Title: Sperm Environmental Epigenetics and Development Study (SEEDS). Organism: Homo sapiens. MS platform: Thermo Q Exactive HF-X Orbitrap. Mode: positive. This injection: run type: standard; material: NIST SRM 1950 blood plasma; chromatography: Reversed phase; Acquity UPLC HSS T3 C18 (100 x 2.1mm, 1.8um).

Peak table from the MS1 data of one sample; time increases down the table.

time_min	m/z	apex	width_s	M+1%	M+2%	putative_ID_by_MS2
0.11	136.9534	1.8e7	9	2	-
0.13	118.9428	1.4e7	9	-	-
0.13	132.9584	1.3e7	12	-	-
0.13	73.0649	1.3e7	12	-	-
0.16	149.9612	1.7e7	12	-	-
0.18	118.1227	1.8e7	31	-	-
0.18	132.9584	1.3e7	10	-	-
0.23	223.0637	2.0e7	12	-	-
0.36	118.9427	1.3e7	15	-	-
0.38	149.9612	1.6e7	8	-	-
0.41	223.0637	2.1e7	14	-	-
0.41	102.9704	2.1e7	25	-	-
0.41	132.9584	1.5e7	12	-	-
0.44	118.9427	1.4e7	12	-	-
0.48	120.9809	6.4e7	6	-	-
0.51	102.9704	1.0e8	4	1	1
0.51	119.0190	2.9e7	4	12	15
0.51	134.9965	1.8e7	4	-	-
0.55	191.0768	1.3e7	5	-	-
0.57	226.9515	8.1e8	4	-	-
0.57	90.9767	3.4e8	5	-	-
0.57	158.9642	2.4e8	5	-	-
0.60	175.1191	8.2e7	4	-	-	Arginine, C6H14N4O2 [M+H]+
0.61	156.0769	1.6e7	4	-	-
0.63	258.1101	5.4e8	3	8	-
0.63	280.0920	7.7e7	3	-	-
0.63	120.0656	6.8e7	3	-	-	C4H10NO3+
0.63	85.0284	2.5e7	7	13	-
0.63	84.0445	1.9e7	3	-	-
0.63	132.0657	1.3e7	3	-	-
0.65	203.0527	1.3e8	6	6	1
0.65	176.1031	3.0e7	4	-	-	Citrulline, C6H13N3O3 [M+H]+
0.65	159.0766	1.4e7	4	-	-	C6H11N2O3+
0.67	85.0285	7.2e7	5	5	-
0.67	97.0285	3.3e7	5	7	-
0.67	86.0965	2.4e7	5	-	-
0.70	138.0550	4.4e7	5	-	-	C7H8NO2+
0.70	104.0707	3.2e7	4	-	-
0.70	155.0105	2.5e7	5	-	-
0.71	115.0368	4.5e7	6	-	-
